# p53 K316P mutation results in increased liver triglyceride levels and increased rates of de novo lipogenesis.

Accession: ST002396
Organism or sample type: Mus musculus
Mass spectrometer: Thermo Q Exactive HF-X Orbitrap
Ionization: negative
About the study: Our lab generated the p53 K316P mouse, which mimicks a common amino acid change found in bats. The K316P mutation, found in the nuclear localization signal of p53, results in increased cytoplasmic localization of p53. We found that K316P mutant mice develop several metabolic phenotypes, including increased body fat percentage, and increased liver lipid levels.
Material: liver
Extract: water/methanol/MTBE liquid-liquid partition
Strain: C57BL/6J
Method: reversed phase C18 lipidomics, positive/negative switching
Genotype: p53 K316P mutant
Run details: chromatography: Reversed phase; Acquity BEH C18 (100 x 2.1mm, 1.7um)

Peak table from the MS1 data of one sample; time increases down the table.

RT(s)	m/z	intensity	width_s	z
1038	801.845	2.7e5	45	-
1038	307.000	2.1e5	21	-
1038	843.893	2.0e5	78	1
1038	871.924	1.7e5	40	-
1038	310.178	1.6e5	38	-
1038	512.998	1.5e5	21	-
1038	264.991	1.4e5	11	-
1038	400.986	1.2e5	10	-
1038	341.004	1.0e5	35	-
1040	851.563	1.4e5	13	-
1040	768.550	1.2e5	9	-
1040	298.993	1.2e5	25	-
1040	257.005	1.1e5	9	-
1040	437.004	1.0e5	17	-
1041	828.576	2.0e5	52	-
1041	304.984	1.7e5	38	-
1041	248.996	1.6e5	9	-
1041	360.991	1.1e5	16	-
1041	376.986	1.0e5	13	-
1041	468.991	9.4e4	10	-
1043	1394.253	2.0e5	9	1
1043	708.653	1.7e5	10	-
1043	669.458	1.5e5	11	-
1043	830.880	1.5e5	24	-
1043	350.989	1.5e5	51	-
1043	216.989	1.3e5	9	-
1044	942.002	1.4e5	13	-
1044	432.992	1.3e5	22	-
1044	300.991	1.3e5	21	-
1044	204.989	1.1e5	10	-
1044	268.986	1.0e5	6	-
1044	457.010	1.0e5	33	-
1046	738.509	1.6e5	16	-
1046	648.048	1.4e5	13	-
1046	370.994	1.3e5	25	-
1046	413.004	1.2e5	17	-
1046	395.012	1.0e5	13	-
1047	435.007	1.2e5	7	-
1047	375.006	9.3e4	21	-
1048	977.146	1.6e5	22	-
1048	316.984	1.3e5	7	-
1048	380.998	1.2e5	8	-
1050	862.597	5.0e5	13	-
1050	963.133	4.2e5	106	-
1050	297.244	1.4e5	18	-
1050	360.991	1.0e5	7	-
1051	302.208	2.1e5	14	-
1051	964.637	1.6e5	12	-
1053	452.923	1.9e5	23	-
1053	387.121	1.5e5	16	-
1053	396.991	1.0e5	26	-
1053	487.020	1.0e5	10	-
1054	864.517	1.5e5	15	-
1054	384.936	1.3e5	22	-
1054	1136.755	1.0e5	7	-
1057	520.911	2.2e5	17	-
1057	1198.818	1.6e5	37	-
1057	724.875	1.2e5	16	-
1057	318.982	1.1e5	11	-
1058	656.887	1.8e5	12	-
1058	411.007	1.0e5	17	-
1058	348.992	9.8e4	9	-
1059	630.043	9.3e4	21	-
1061	316.948	2.4e5	27	-
1061	588.899	2.2e5	22	-
1061	249.978	1.3e5	37	-
1062	358.995	1.0e5	28	-
1062	231.932	8.9e4	8	-
1065	442.019	1.3e5	11	-
1065	467.014	1.0e5	13	-
1065	264.991	9.0e4	12	-
1065	461.004	8.1e4	19	-
1065	257.004	8.0e4	12	-
1066	1228.831	1.2e5	18	-
1066	229.072	9.9e4	23	-
1067	1216.830	2.3e5	121	-
1067	680.037	1.0e5	19	-
1069	864.529	1.7e5	9	-
1069	430.995	1.1e5	9	-
1069	811.533	1.0e5	10	-
1070	235.926	1.9e5	33	-
1070	862.526	1.3e5	9	-
1071	862.584	3.6e5	9	1
1071	218.735	3.0e5	30	-
1071	454.037	1.6e5	87	-
1071	861.596	1.2e5	6	-
1072	1199.825	1.4e5	18	-
1072	314.988	8.7e4	9	-
1075	298.072	1.1e5	8	-
1075	683.045	9.6e4	15	-
1076	374.988	7.2e4	9	-
1077	862.623	4.3e5	7	-
1077	861.624	1.6e5	8	-
1078	1051.076	1.4e5	11	-
1078	862.540	1.3e5	7	-
1078	648.047	1.3e5	18	-
1079	863.541	4.6e5	7	1
1079	1229.834	9.8e4	6	-
1081	863.624	1.2e5	8	-
1081	933.071	8.5e4	10	-
1082	297.153	1.2e5	14	-
1082	537.018	9.2e4	6	-
1082	216.989	9.1e4	7	-
1082	341.004	7.8e4	9	-
1083	1228.829	1.1e5	17	-
1084	581.052	1.2e5	20	-
1084	1217.833	1.1e5	21	-
1086	680.035	1.3e5	23	-
1086	358.995	1.0e5	6	-
1089	356.998	8.0e4	6	-
1090	284.020	1.1e5	28	-
1092	863.592	1.8e5	9	-
1092	579.052	1.5e5	10	-
1095	863.507	3.8e5	20	-
1095	669.052	1.0e5	20	-
1096	1799.115	1.6e5	11	-
1096	1185.834	1.4e5	96	-
1096	219.845	1.2e5	98	-
1096	630.043	1.1e5	10	-
1096	498.043	1.0e5	11	-
1100	331.022	1.4e5	38	-
1100	257.005	7.2e4	8	-
1102	862.606	5.6e5	10	-
1102	218.731	3.0e5	17	-
1102	863.557	2.4e5	10	-
1102	1765.948	1.9e5	27	-
1102	861.610	1.3e5	8	-
1103	862.631	3.6e5	24	-
1104	228.946	9.3e4	13	-
1105	1265.981	1.6e5	101	-
1106	305.023	1.2e5	13	-
1107	206.972	9.3e4	8	-
1109	356.998	9.0e4	8	-
1111	680.036	1.1e5	17	-
1112	1198.819	1.4e5	26	-
1112	630.042	1.1e5	8	-
1113	1217.834	1.2e5	9	-
1114	300.991	1.1e5	23	-
1115	1799.115	1.5e5	13	-
1115	302.031	1.1e5	19	-
1116	235.926	2.7e5	7	-
1116	864.535	1.9e5	35	-
1116	221.842	1.2e5	23	-
1116	683.045	1.2e5	49	-
1116	397.227	7.3e4	10	-
1118	229.072	7.2e4	17	-
1120	307.000	1.1e5	48	-
1122	314.987	9.3e4	18	-
1123	1202.840	1.2e5	10	-
1123	332.998	7.0e4	21	-
1124	864.516	1.6e5	18	-
1124	498.042	9.8e4	6	-
1125	579.052	1.2e5	10	-
1125	1566.963	1.2e5	6	-
1125	206.972	7.4e4	18	-
1126	863.607	2.0e5	8	-
1126	861.606	1.4e5	32	-
1126	630.042	7.0e4	10	-
1127	1228.830	1.6e5	39	-
1127	266.986	1.1e5	28	-
1131	258.021	1.4e5	15	-
1131	648.046	1.1e5	42	-
1131	242.986	7.1e4	15	-
1134	218.729	1.6e5	15	-
1134	286.993	1.1e5	13	-
1135	864.548	1.6e5	12	-
1136	257.005	8.5e4	13	-
1137	347.012	9.4e4	22	-
1138	498.042	1.1e5	16	-
1139	497.096	1.3e5	78	-
1144	861.621	1.1e5	24	-
1145	863.555	2.9e5	10	-
1145	218.734	2.6e5	18	-
1145	306.999	9.7e4	18	-
1145	297.244	7.7e4	9	-
1146	1216.830	1.6e5	29	-
1146	327.005	8.7e4	29	-
1146	242.986	6.9e4	15	-
1147	286.993	9.1e4	13	-
1147	442.020	8.8e4	12	-
1147	500.043	8.6e4	14	-
1147	314.987	6.7e4	18	-
1148	440.999	1.1e5	73	-
1149	221.842	8.6e4	19	-
1150	1765.948	1.3e5	21	-
1150	302.031	1.2e5	37	-
1153	581.053	1.0e5	11	-
1153	304.914	9.9e4	15	-
1153	341.004	7.7e4	8	-
1154	218.730	2.5e5	18	-
1155	305.023	1.0e5	38	-
1155	297.244	8.3e4	9	-
1156	862.591	4.4e5	8	-
1156	683.046	1.1e5	15	-
1156	651.055	9.1e4	11	-
1157	1202.840	9.5e4	28	-
1158	864.513	1.4e5	19	-
1158	250.995	8.7e4	10	-
1160	862.525	1.5e5	22	-
1160	1228.830	1.5e5	41	-
